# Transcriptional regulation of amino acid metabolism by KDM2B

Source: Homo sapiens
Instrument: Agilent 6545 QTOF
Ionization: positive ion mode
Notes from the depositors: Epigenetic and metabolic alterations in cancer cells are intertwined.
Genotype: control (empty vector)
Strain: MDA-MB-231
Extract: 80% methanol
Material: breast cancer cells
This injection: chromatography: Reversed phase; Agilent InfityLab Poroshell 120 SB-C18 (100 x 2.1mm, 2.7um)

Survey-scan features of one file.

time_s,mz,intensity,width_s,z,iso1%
80,223.0120,1.3e6,3,-,-
80,144.0653,1.2e6,3,-,-
80,337.1592,8.7e5,5,1,16
80,793.9928,6.6e5,7,1,20
80,141.0654,6.4e5,4,-,-
80,212.9530,5.2e5,6,-,-
80,447.9882,4.5e5,5,-,-
80,277.0886,3.9e5,5,-,-
80,98.0603,3.8e5,7,-,-
80,280.9705,3.8e5,3,-,-
80,470.9538,3.6e5,7,-,-
80,260.0524,3.2e5,4,-,-
80,427.0948,3.1e5,5,-,-
80,264.8518,3.1e5,5,-,-
80,342.9699,3.1e5,3,-,-
80,217.9925,2.8e5,3,-,-
80,654.0579,2.4e5,7,-,-
80,228.0211,2.0e5,4,-,-
80,700.7174,1.9e5,5,-,-
80,892.2895,1.8e5,5,-,-
80,534.3783,1.7e5,4,-,-
80,428.6985,1.6e5,5,-,-
80,913.9488,1.5e5,7,-,-
81,204.0859,1.4e6,5,-,-
81,209.0584,1.3e6,3,-,-
81,731.9908,8.3e5,5,1,29
81,772.0099,7.5e5,7,1,26
81,208.8902,7.2e5,6,-,-
81,193.1306,4.6e5,5,-,-
81,136.0615,4.6e5,3,-,-
81,119.0186,3.9e5,4,-,-
81,214.9685,3.5e5,7,-,-
81,266.8490,3.5e5,5,-,-
81,750.0297,2.8e5,8,-,-
81,851.9493,2.7e5,4,-,-
81,690.0084,2.6e5,3,-,-
81,178.0704,2.5e5,7,-,-
81,633.0073,2.5e5,5,-,-
81,234.9348,2.4e5,5,-,-
81,441.2963,2.2e5,7,-,-
81,406.9486,2.0e5,5,-,-
81,847.9089,1.8e5,4,-,-
81,307.0506,1.6e5,3,-,-
82,216.9220,9.1e5,5,-,-
82,232.0244,4.7e5,7,-,-
82,241.0786,3.6e5,5,-,-
82,285.0684,3.5e5,10,-,-
82,789.9502,3.3e5,5,1,32
82,167.0311,3.2e5,7,-,-
82,105.0034,2.7e5,12,-,-
82,134.0268,1.1e6,3,-,-
82,263.0864,9.6e5,5,-,-
82,163.9761,6.2e5,5,-,-
82,448.9720,5.3e5,7,-,-
82,187.1260,4.9e5,8,-,-
82,226.9510,4.3e5,4,-,-
82,663.0415,3.1e5,4,-,-
82,668.0248,3.1e5,6,-,-
82,611.0262,3.0e5,6,-,-
82,351.0684,2.9e5,5,-,-
82,181.9866,2.2e5,5,-,-
82,172.0033,1.9e5,3,-,-
82,393.0524,1.9e5,4,-,-
82,742.0217,1.6e5,5,-,-
83,608.0887,1.2e6,11,1,19
83,406.1314,8.0e5,4,1,20
83,330.1384,6.5e5,3,-,-
83,189.0729,5.0e5,3,-,-
83,255.0966,5.0e5,5,-,-
83,625.1141,3.1e5,10,-,-
83,190.1181,2.9e5,5,-,-
83,641.0610,2.0e5,3,-,-
83,652.5531,1.7e5,3,-,-
83,384.1484,1.6e5,4,-,-
84,220.0808,1.4e6,8,1,10
84,365.1045,6.5e5,4,-,-
84,573.9474,6.5e5,10,-,-
84,200.1753,4.0e5,7,-,-
84,568.1834,3.2e5,7,-,-
84,357.2488,2.7e5,5,-,-
84,154.0970,2.0e5,3,-,-
84,730.2370,1.6e5,5,-,-
84,238.0375,1.1e6,4,-,-
84,569.9766,9.8e5,5,1,17
84,254.6065,8.2e5,4,-,-
84,368.0217,6.5e5,4,-,-
84,210.0423,6.1e5,6,-,-
84,591.9590,6.0e5,4,-,-
84,344.0673,5.6e5,4,-,-
84,264.1368,5.0e5,5,-,-
84,343.2335,4.2e5,4,-,-
84,246.0901,4.0e5,3,-,-
84,613.9407,3.8e5,3,-,-
84,604.0421,3.4e5,3,1,32
84,362.0143,2.7e5,3,-,-
84,685.5140,2.7e5,3,-,-
84,110.0601,2.6e5,27,-,-
84,286.1039,2.4e5,3,-,-
84,165.1124,2.2e5,3,-,-
84,1057.0981,2.1e5,3,-,-
84,442.1547,1.9e5,3,-,-
84,282.6621,1.8e5,5,-,-
84,459.1733,1.6e5,3,-,-
85,276.1182,1.6e6,4,-,-
85,134.0808,1.5e6,3,-,-
85,560.0788,1.4e6,3,1,20
85,877.0475,1.4e6,3,1,27
85,176.0912,1.3e6,3,-,-
85,161.1279,1.3e6,3,-,-
85,215.0454,1.3e6,3,-,-
85,222.9970,1.2e6,3,-,-
85,249.1072,1.2e6,5,-,-
85,231.0969,1.2e6,3,-,-
85,855.0641,1.0e6,3,1,30
85,216.0295,1.0e6,3,-,-
85,577.9643,9.8e5,3,1,16
85,899.0262,9.3e5,3,1,21
85,582.0599,8.9e5,3,1,21
85,381.1489,7.2e5,3,-,-
85,507.2584,7.2e5,3,-,-
85,216.6311,6.9e5,3,-,-
85,299.0840,6.6e5,6,-,-
85,254.1323,6.0e5,3,-,-
85,549.9715,5.8e5,3,-,-
85,333.1754,5.8e5,3,-,-
85,290.1335,5.5e5,4,-,-
85,526.9526,5.4e5,7,1,28
85,314.0840,5.3e5,4,-,-
85,382.1338,4.9e5,4,-,-
85,306.1280,4.7e5,3,-,-
85,259.0916,4.4e5,3,-,-
85,233.1488,4.3e5,3,-,-
85,773.0689,4.2e5,3,-,-
85,330.0724,4.0e5,3,-,-
85,921.0125,3.9e5,3,1,41
85,363.1865,3.9e5,3,-,-
85,308.0904,3.8e5,4,-,-
85,751.0877,3.6e5,3,-,-
85,345.0512,3.5e5,3,-,-
85,217.1175,3.3e5,4,-,-
85,268.6094,3.1e5,4,-,-
85,978.9942,2.7e5,3,-,-
85,301.0512,2.5e5,3,-,-
85,674.5240,2.5e5,3,-,-
85,274.1864,2.4e5,6,-,-
85,236.1491,2.4e5,3,-,-
85,315.2383,2.4e5,4,-,-
85,473.1182,2.1e5,3,-,-
85,795.0504,2.1e5,3,-,-
85,323.0336,2.1e5,3,-,-
85,714.5077,2.0e5,3,-,-
85,935.0285,1.9e5,3,-,-
85,942.9909,1.8e5,3,-,-
85,292.1017,1.7e5,4,-,-
85,388.0288,1.7e5,3,-,-
85,322.1420,1.7e5,5,-,-
85,410.0113,1.6e5,3,-,-
85,567.9382,1.6e5,7,-,-
86,199.0321,1.6e6,3,-,-
86,228.0973,1.2e6,3,-,-
86,177.0501,7.2e5,3,1,19
86,547.9959,6.3e5,4,-,-
86,319.0171,5.3e5,3,-,-
86,893.0432,4.6e5,3,-,-
86,257.0739,4.3e5,4,-,-
86,957.0135,3.7e5,3,-,-
86,871.0611,2.9e5,3,-,-
86,304.1490,2.4e5,3,-,-
86,329.2173,2.0e5,5,-,-
86,915.0277,2.0e5,3,-,-
86,272.1706,1.7e5,4,-,-
86,331.1054,1.6e5,5,-,-
86,682.5204,1.6e5,3,-,-
86,280.1380,1.6e6,4,1,11
86,172.9842,1.1e6,4,-,-
86,628.0033,1.0e6,3,1,15
86,606.0214,8.3e5,3,1,17
86,348.1392,7.5e5,3,-,-
86,205.1177,7.5e5,5,-,-
86,744.0795,7.4e5,4,1,30
86,139.0862,4.9e5,12,-,-
86,250.0850,4.8e5,3,-,-
86,103.0391,4.3e5,16,-,-
86,766.0630,4.1e5,5,-,-
86,372.5444,3.6e5,5,-,-
86,796.0328,3.2e5,3,-,-
86,774.0521,3.1e5,3,-,-
86,197.0529,3.1e5,3,-,-
86,665.9809,3.0e5,3,-,-
86,467.1357,2.6e5,5,-,-
86,293.1696,2.5e5,4,-,-
86,484.1156,2.3e5,3,-,-
86,221.0140,1.9e5,3,-,-
86,370.1216,1.7e5,3,-,-
86,752.0685,1.7e5,3,-,-
86,481.9858,1.6e5,4,-,-
86,687.9634,1.6e5,3,-,-
87,334.9954,1.6e6,3,1,9
87,484.2747,1.3e6,5,1,29
87,194.9662,1.0e6,3,-,-
87,152.0550,8.4e5,4,-,-
87,342.0689,6.5e5,4,-,-
87,276.9688,6.3e5,5,-,-
87,503.0272,5.7e5,3,-,-
87,313.0137,5.1e5,3,-,-
87,481.0464,4.2e5,3,-,-
87,454.9546,2.4e5,3,-,-
87,643.9989,2.2e5,3,-,-
87,350.9689,2.0e5,3,-,-
87,349.0666,1.9e5,5,-,-
87,432.9729,1.8e5,3,-,-
87,565.9654,1.8e5,4,-,-
87,234.9530,1.7e5,4,-,-
87,224.1272,1.7e5,4,-,-
87,261.1548,1.6e5,3,-,-
87,707.9679,1.6e5,5,-,-
88,487.1147,1.6e6,6,1,16
88,298.9504,1.2e6,5,-,-
88,112.0506,1.2e6,4,-,-
88,356.9769,1.0e6,3,-,-
88,114.0662,6.8e5,12,-,-
88,206.0546,6.7e5,5,-,-
88,236.9507,4.9e5,5,-,-
88,525.0105,4.5e5,3,1,32
88,466.9829,3.9e5,3,1,19
88,331.2694,3.9e5,6,-,-
88,509.9755,3.0e5,5,-,-
88,378.9584,3.0e5,3,-,-
88,362.9980,2.9e5,3,-,-
88,260.9295,2.8e5,5,-,-
88,310.0513,2.2e5,3,-,-
88,476.9360,2.2e5,3,-,-
88,268.9615,2.1e5,3,-,-
88,384.9800,2.1e5,3,-,-
88,546.9912,2.1e5,3,-,-
88,238.9475,2.0e5,4,-,-
88,671.0600,1.6e5,3,-,-
88,214.0135,9.2e5,5,-,-
88,258.9322,8.4e5,5,-,-
88,266.0742,6.0e5,3,-,-
88,186.0159,5.7e5,3,-,-
88,320.9320,5.2e5,5,-,-
88,203.2224,3.5e5,5,-,-
88,589.0430,2.9e5,16,-,-
88,316.8905,2.2e5,5,-,-
88,113.0345,1.7e5,15,-,-
88,230.0087,1.6e5,3,-,-
89,198.0967,4.9e5,10,-,-
89,138.9062,4.7e5,6,-,-
89,235.6334,4.2e5,4,2,29
89,260.1962,4.2e5,4,-,-
89,216.9220,4.1e5,4,-,-
89,249.9821,3.5e5,3,-,-
89,222.9134,3.3e5,6,-,-
89,226.9510,2.8e5,6,-,-
89,304.1603,2.7e5,3,-,-
89,290.0000,2.6e5,5,-,-
89,176.0370,2.4e5,3,-,-
89,180.9034,2.0e5,5,-,-
89,235.9955,2.0e5,3,-,-
89,208.0266,1.9e5,4,-,-
89,318.8875,1.8e5,3,-,-
89,671.9232,1.8e5,10,-,-
90,229.0246,8.5e5,3,-,-
90,207.0426,8.3e5,3,-,-
90,311.9817,2.6e5,5,-,-
90,256.8202,2.2e5,4,-,-
90,131.0529,2.2e5,6,-,-
90,206.8933,2.1e5,5,-,-
90,196.8646,2.1e5,5,-,-
90,225.0357,1.6e5,3,-,-
90,208.8902,1.6e5,4,-,-
91,217.0674,1.0e6,4,-,-
91,227.0630,5.1e5,4,-,-
91,259.0885,3.6e5,3,-,-
91,135.0801,2.8e5,20,-,-
91,592.9402,2.6e5,10,-,-
91,161.0917,2.0e5,3,-,-
91,628.9006,1.9e5,11,-,-
91,220.0081,8.1e5,3,-,-
91,426.9904,6.1e5,18,-,-
91,246.1443,3.1e5,5,-,-
91,552.1340,2.7e5,5,-,-
91,277.9662,2.6e5,3,-,-
91,377.2015,2.4e5,4,-,-
91,725.1663,2.4e5,4,-,-
91,391.1925,2.3e5,4,-,-
91,442.1213,2.2e5,3,-,-
91,574.1161,2.2e5,3,-,-
91,405.0085,2.1e5,14,-,-
91,318.0525,2.0e5,3,-,-
91,324.1212,1.9e5,3,-,-
91,383.1634,1.8e5,4,-,-
91,270.9325,1.7e5,3,-,-
91,312.1648,1.7e5,3,-,-
91,298.0239,1.7e5,6,-,-
92,233.1127,1.2e6,5,-,-
92,196.0729,1.1e6,3,-,-
92,530.1512,9.7e5,5,-,-
92,606.9179,8.1e5,12,-,-
92,301.1099,6.9e5,3,-,-
92,226.1039,6.7e5,5,-,-
92,257.1465,5.2e5,3,-,-
92,212.9737,5.1e5,3,-,-
92,216.0086,4.9e5,3,-,-
92,230.1130,4.8e5,5,1,21
92,282.0080,4.5e5,3,-,-
92,310.9506,4.2e5,3,-,-
92,237.9905,4.1e5,5,-,-
92,218.0543,3.2e5,3,-,-
92,625.0812,3.2e5,3,-,-
92,222.0049,2.7e5,3,-,-
92,87.0808,2.7e5,19,-,-
92,469.1052,2.5e5,3,-,-
92,275.0727,2.1e5,4,-,-
92,433.3301,1.9e5,18,-,-
92,292.1493,1.9e5,3,-,-
92,248.9508,1.9e5,4,-,-
92,522.0872,1.6e5,4,-,-
92,209.0027,1.6e5,4,-,-
93,322.1052,9.0e5,5,-,-
93,169.0103,6.2e5,5,-,-
93,330.1299,4.8e5,5,-,-
93,509.0054,2.5e5,8,-,-
93,155.0422,2.0e5,3,-,-
93,111.0441,1.8e5,16,-,-
93,499.1145,1.8e5,5,-,-
93,252.0950,1.8e5,4,-,-
93,490.0113,9.1e5,4,1,13
93,251.0690,6.3e5,6,-,-
93,150.9684,5.3e5,13,-,-
93,511.9918,4.9e5,4,-,-
93,408.0070,4.7e5,3,-,-
93,344.0877,3.8e5,4,-,-
93,212.0578,3.5e5,3,-,-
93,538.0550,3.1e5,3,-,-
93,560.0368,3.1e5,3,-,-
93,612.0697,2.7e5,5,-,-
93,405.1981,2.4e5,3,-,-
93,775.0974,2.3e5,4,-,-
93,267.0579,2.2e5,4,-,-
93,977.1313,2.2e5,2,-,-
93,797.0784,2.2e5,3,-,-
93,368.1476,1.9e5,3,-,-
93,192.1588,1.8e5,5,-,-
93,313.1137,1.7e5,4,-,-
94,468.0283,1.4e6,4,-,-
94,739.0953,1.3e6,3,1,23
94,386.0248,1.1e6,3,1,12
94,761.0760,5.1e5,3,-,-
94,279.1543,4.9e5,3,-,-
94,164.0913,4.7e5,18,-,-
94,590.0886,4.4e5,5,1,20
94,1042.1957,4.0e5,3,-,-
94,1064.1747,3.3e5,3,-,-
94,877.0459,3.2e5,3,-,-
94,273.0503,2.8e5,5,-,-
94,380.0947,2.6e5,2,-,-
94,460.0207,2.5e5,5,-,-
94,451.9888,2.4e5,4,-,-
94,245.0759,1.8e5,4,-,-
94,83.0495,1.6e5,5,-,-
95,219.1333,1.2e6,5,1,10
95,144.0650,9.4e5,6,-,-
95,306.1651,6.5e5,3,-,-
95,132.9580,4.4e5,14,-,-
95,126.0547,4.1e5,7,-,-
95,855.0646,3.0e5,4,-,-
95,685.1616,2.6e5,3,-,-
95,317.2533,1.9e5,3,-,-
95,241.1151,1.7e5,4,-,-
95,528.0074,1.7e5,3,-,-
95,360.0821,1.6e6,3,-,-
95,374.0415,1.1e6,5,1,11
95,178.0856,8.4e5,5,-,-
95,227.0420,6.4e5,3,-,-
95,158.9637,5.0e5,8,-,-
95,176.0912,3.7e5,3,-,-
95,134.9960,2.8e5,7,-,-
95,396.0231,2.4e5,4,-,-
95,382.0643,2.3e5,3,-,-
95,434.0224,2.0e5,3,-,-
95,441.1096,1.7e5,4,-,-
96,234.1440,1.1e6,3,-,-
96,163.9761,7.1e5,10,-,-
96,711.1283,3.5e5,3,-,-
96,412.0408,3.4e5,3,-,-
96,422.0351,3.4e5,15,-,-
96,207.1331,1.7e5,3,-,-
97,150.0546,1.1e6,3,-,-
97,228.0969,7.5e5,3,-,-
97,288.2021,5.6e5,3,-,-
97,104.9634,2.8e5,13,-,-
97,181.9866,2.4e5,8,-,-
97,144.6048,2.1e5,3,-,-
97,263.0865,1.6e5,6,-,-
97,659.1368,1.3e6,2,-,-
97,693.1322,3.8e5,3,-,-
97,269.2831,2.1e5,79,-,-
97,208.0809,1.8e5,3,-,-
